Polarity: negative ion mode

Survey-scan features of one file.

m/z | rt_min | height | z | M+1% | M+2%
137.008 | 7.92 | 3.9e1 | - | - | -
563.103 | 8.01 | 3.8e1 | - | - | -
137.006 | 8.20 | 4.8e1 | - | - | -
137.009 | 8.78 | 4.3e1 | - | - | -
530.084 | 8.96 | 1.2e2 | 1 | 43 | -
115.922 | 8.97 | 4.1e1 | - | - | -
236.104 | 9.11 | 4.4e1 | - | - | -
137.008 | 9.20 | 4.2e1 | - | - | -
125.874 | 9.40 | 3.7e1 | - | - | -
115.920 | 9.48 | 4.4e1 | - | - | -
125.873 | 9.80 | 3.9e1 | - | - | -
137.008 | 10.01 | 4.4e1 | - | - | -
125.875 | 10.07 | 3.9e1 | - | - | -
125.873 | 10.43 | 4.1e1 | - | - | -
115.920 | 11.20 | 5.8e1 | - | - | -
265.152 | 11.40 | 5.4e1 | - | - | -
265.148 | 11.55 | 5.4e1 | - | - | -
137.008 | 11.87 | 3.6e1 | - | - | -
100.931 | 12.28 | 3.7e1 | - | - | -
311.169 | 12.67 | 4.8e1 | - | - | -
485.284 | 12.71 | 5.3e1 | - | - | -
485.279 | 12.98 | 6.6e1 | - | - | -
100.931 | 13.00 | 4.1e1 | - | - | -
485.277 | 13.25 | 6.6e1 | - | - | -
117.926 | 13.29 | 3.8e1 | - | - | -
134.892 | 13.32 | 3.7e1 | - | - | -
485.273 | 13.35 | 6.7e1 | - | - | -
117.927 | 13.38 | 3.8e1 | - | - | -
485.279 | 13.39 | 6.6e1 | - | - | -
485.274 | 13.59 | 4.9e1 | - | - | -
485.278 | 13.76 | 4.6e1 | - | - | -
134.893 | 13.95 | 4.4e1 | - | - | -
199.849 | 14.09 | 3.9e1 | - | - | -
117.926 | 14.59 | 4.9e1 | - | - | -
199.850 | 14.60 | 3.9e1 | - | - | -
199.847 | 14.72 | 3.8e1 | - | - | -
199.851 | 14.82 | 4.3e1 | - | - | -
199.852 | 15.12 | 7.6e1 | - | - | -
144.921 | 15.13 | 4.8e1 | - | - | -
406.272 | 15.20 | 3.7e1 | - | - | -
144.923 | 15.20 | 5.0e1 | - | - | -
325.180 | 15.21 | 4.7e1 | - | - | -
395.259 | 15.23 | 4.9e1 | - | - | -
405.265 | 15.24 | 1.0e2 | - | - | -
125.928 | 15.29 | 4.8e1 | - | - | -
200.856 | 15.30 | 6.4e1 | - | - | -
325.186 | 15.31 | 4.3e1 | - | - | -
117.926 | 15.31 | 9.2e1 | - | - | -
116.924 | 15.32 | 3.7e2 | - | - | -
114.936 | 15.32 | 4.0e1 | - | - | -
815.494 | 15.37 | 4.1e1 | - | - | -
216.854 | 15.41 | 5.3e1 | - | - | -
125.928 | 15.43 | 4.6e1 | - | - | -
112.985 | 15.45 | 3.9e1 | - | - | -
200.853 | 15.46 | 7.1e1 | - | - | -
405.269 | 15.48 | 1.0e2 | - | - | -
144.923 | 15.52 | 5.1e1 | - | - | -
216.852 | 15.57 | 4.8e1 | - | - | -
199.851 | 15.61 | 8.7e1 | - | - | -
405.268 | 15.64 | 1.3e2 | 1 | 29 | -
293.181 | 15.69 | 3.7e1 | - | - | -
101.932 | 15.72 | 4.2e1 | - | - | -
125.928 | 15.77 | 5.3e1 | - | - | -
216.855 | 15.81 | 4.0e1 | - | - | -
355.159 | 15.83 | 6.6e1 | - | - | -
467.315 | 15.97 | 1.5e2 | 1 | 41 | 12
144.923 | 15.97 | 3.8e1 | - | - | -
199.850 | 16.01 | 9.5e1 | - | - | -
125.929 | 16.08 | 4.1e1 | - | - | -
200.855 | 16.09 | 9.2e1 | - | - | -
293.176 | 16.10 | 4.1e1 | - | - | -
113.926 | 16.19 | 4.5e1 | - | - | -
101.931 | 16.20 | 4.1e1 | - | - | -
655.496 | 16.21 | 3.7e1 | - | - | -
481.333 | 16.22 | 4.9e1 | - | - | -
405.266 | 16.24 | 1.3e2 | - | - | -
200.857 | 16.25 | 1.0e2 | - | - | -
199.850 | 16.25 | 8.9e1 | - | - | -
684.504 | 16.30 | 1.0e2 | - | - | -
685.495 | 16.30 | 6.0e1 | - | - | -
741.424 | 16.31 | 5.2e1 | - | - | -
234.818 | 16.33 | 3.8e1 | - | - | -
683.501 | 16.34 | 2.1e2 | - | - | -
573.432 | 16.43 | 1.1e2 | - | - | -
495.309 | 16.45 | 2.0e2 | 1 | 33 | 12
572.428 | 16.46 | 2.8e2 | - | - | -
136.892 | 16.46 | 4.3e1 | - | - | -
757.421 | 16.46 | 4.2e1 | - | - | -
199.851 | 16.50 | 7.0e1 | - | - | -
523.340 | 16.55 | 4.6e1 | - | - | -
669.455 | 16.57 | 3.7e1 | - | - | -
901.671 | 16.57 | 4.5e1 | - | - | -
451.317 | 16.58 | 7.5e2 | 1 | 30 | 6
713.471 | 16.63 | 5.0e1 | - | - | -
136.893 | 16.71 | 4.7e1 | - | - | -
199.850 | 16.72 | 6.8e1 | - | - | -
805.622 | 16.73 | 3.8e1 | - | - | -
805.611 | 16.74 | 4.1e1 | - | - | -
117.925 | 16.82 | 4.4e1 | - | - | -
805.618 | 16.88 | 4.6e1 | - | - | -
199.851 | 16.89 | 7.5e1 | - | - | -
451.317 | 16.90 | 7.5e1 | - | - | -
437.339 | 16.91 | 3.4e2 | 1 | 35 | -
438.340 | 16.91 | 1.0e2 | - | - | -
200.855 | 16.94 | 8.9e1 | - | - | -
791.488 | 16.98 | 7.0e2 | 1 | 50 | 14
679.405 | 16.98 | 1.5e2 | 1 | 32 | 12
745.478 | 16.98 | 6.0e1 | - | - | -
719.433 | 16.99 | 2.0e2 | - | - | -
685.376 | 16.99 | 8.1e1 | - | - | -
495.340 | 17.03 | 1.0e2 | - | - | -
113.926 | 17.03 | 5.0e1 | - | - | -
117.924 | 17.04 | 6.4e1 | - | - | -
465.329 | 17.05 | 1.5e3 | 1 | 33 | 8
115.915 | 17.05 | 5.0e2 | - | - | -
437.335 | 17.06 | 5.5e1 | - | - | -
406.270 | 17.06 | 4.6e1 | - | - | -
218.825 | 17.07 | 6.8e1 | - | - | -
234.820 | 17.07 | 6.7e1 | - | - | -
479.314 | 17.08 | 1.9e2 | - | - | -
201.855 | 17.08 | 3.8e1 | - | - | -
199.849 | 17.09 | 9.0e1 | - | - | -
697.512 | 17.10 | 5.7e1 | - | - | -
805.609 | 17.11 | 4.4e1 | 1 | 79 | -
699.492 | 17.12 | 4.9e1 | 1 | 44 | -
200.856 | 17.13 | 1.2e2 | - | - | -
199.852 | 17.14 | 9.2e1 | - | - | -
481.328 | 17.16 | 3.4e2 | 1 | 36 | -
805.620 | 17.16 | 5.1e1 | - | - | -
451.351 | 17.19 | 4.9e2 | 1 | 35 | -
135.896 | 17.21 | 4.5e1 | - | - | -
805.606 | 17.23 | 4.4e1 | - | - | -
144.923 | 17.24 | 5.5e1 | - | - | -
697.491 | 17.26 | 3.9e1 | 1 | 38 | -
485.285 | 17.27 | 3.6e1 | - | - | -
669.517 | 17.28 | 2.0e2 | 1 | 54 | -
199.850 | 17.28 | 9.7e1 | - | - | -
805.622 | 17.29 | 4.5e1 | - | - | -
406.268 | 17.29 | 4.5e1 | 1 | 42 | -
234.819 | 17.34 | 5.9e1 | - | - | -
100.931 | 17.35 | 2.6e2 | - | - | -
234.823 | 17.36 | 5.7e1 | - | - | -
697.506 | 17.40 | 6.3e1 | - | - | -
698.513 | 17.40 | 4.7e1 | - | - | -
697.519 | 17.41 | 5.9e1 | 1 | 53 | -
451.330 | 17.41 | 4.2e1 | - | - | -
112.984 | 17.42 | 1.4e2 | - | - | -
681.517 | 17.42 | 4.2e1 | - | - | -
481.331 | 17.44 | 4.9e1 | - | - | -
467.314 | 17.45 | 6.7e1 | - | - | -
234.819 | 17.45 | 6.0e1 | - | - | -
136.891 | 17.47 | 1.3e2 | - | - | -
218.821 | 17.47 | 4.6e1 | - | - | -
707.425 | 17.48 | 4.2e1 | - | - | -
819.516 | 17.49 | 2.3e2 | 1 | 47 | -
805.619 | 17.50 | 4.5e1 | - | - | -
451.339 | 17.50 | 4.2e1 | - | - | -
144.920 | 17.50 | 5.7e1 | - | - | -
406.267 | 17.50 | 4.5e1 | - | - | -
667.508 | 17.53 | 4.8e1 | 1 | 55 | -
134.892 | 17.54 | 3.0e2 | 1 | 13 | -
199.850 | 17.55 | 8.0e1 | - | - | -
695.530 | 17.56 | 3.7e1 | - | - | -
117.923 | 17.57 | 7.1e1 | - | - | -
223.801 | 17.60 | 5.6e1 | - | - | -
669.484 | 17.61 | 1.1e2 | 1 | 55 | -
123.903 | 17.61 | 6.5e1 | - | - | -
214.835 | 17.61 | 5.8e1 | - | - | -
406.274 | 17.61 | 5.7e1 | - | - | -
125.899 | 17.61 | 5.7e1 | - | - | -
144.922 | 17.61 | 6.3e1 | - | - | -
132.868 | 17.61 | 6.0e1 | - | - | -
805.609 | 17.62 | 4.4e1 | - | - | -
405.266 | 17.64 | 2.4e2 | - | - | -
529.424 | 17.69 | 3.9e1 | - | - | -
719.476 | 17.70 | 3.9e1 | - | - | -
451.327 | 17.71 | 4.4e1 | - | - | -
697.479 | 17.72 | 2.4e2 | 1 | 51 | 21
805.618 | 17.72 | 5.4e1 | - | - | -
200.856 | 17.77 | 6.2e1 | - | - | -
806.623 | 17.79 | 4.1e1 | 1 | 53 | -
192.887 | 17.82 | 7.3e2 | - | - | -
102.910 | 17.82 | 4.0e2 | - | - | -
104.909 | 17.82 | 2.9e2 | - | - | -
114.939 | 17.82 | 2.8e2 | - | - | -
693.603 | 17.82 | 1.4e2 | - | - | -
157.930 | 17.82 | 1.1e2 | - | - | -
178.863 | 17.83 | 5.4e2 | - | - | -
136.870 | 17.83 | 4.3e2 | - | - | -
184.858 | 17.83 | 1.7e2 | - | - | -
140.869 | 17.83 | 1.4e2 | - | - | -
168.835 | 17.83 | 3.9e2 | - | - | -
174.827 | 17.83 | 2.7e2 | - | - | -
170.832 | 17.84 | 3.5e2 | - | - | -
100.930 | 17.84 | 1.1e2 | - | - | -
102.949 | 17.84 | 1.0e2 | - | - | -
115.918 | 17.84 | 8.5e1 | - | - | -
172.831 | 17.85 | 3.0e2 | - | - | -
127.871 | 17.86 | 1.1e2 | - | - | -
206.826 | 17.86 | 7.1e1 | - | - | -
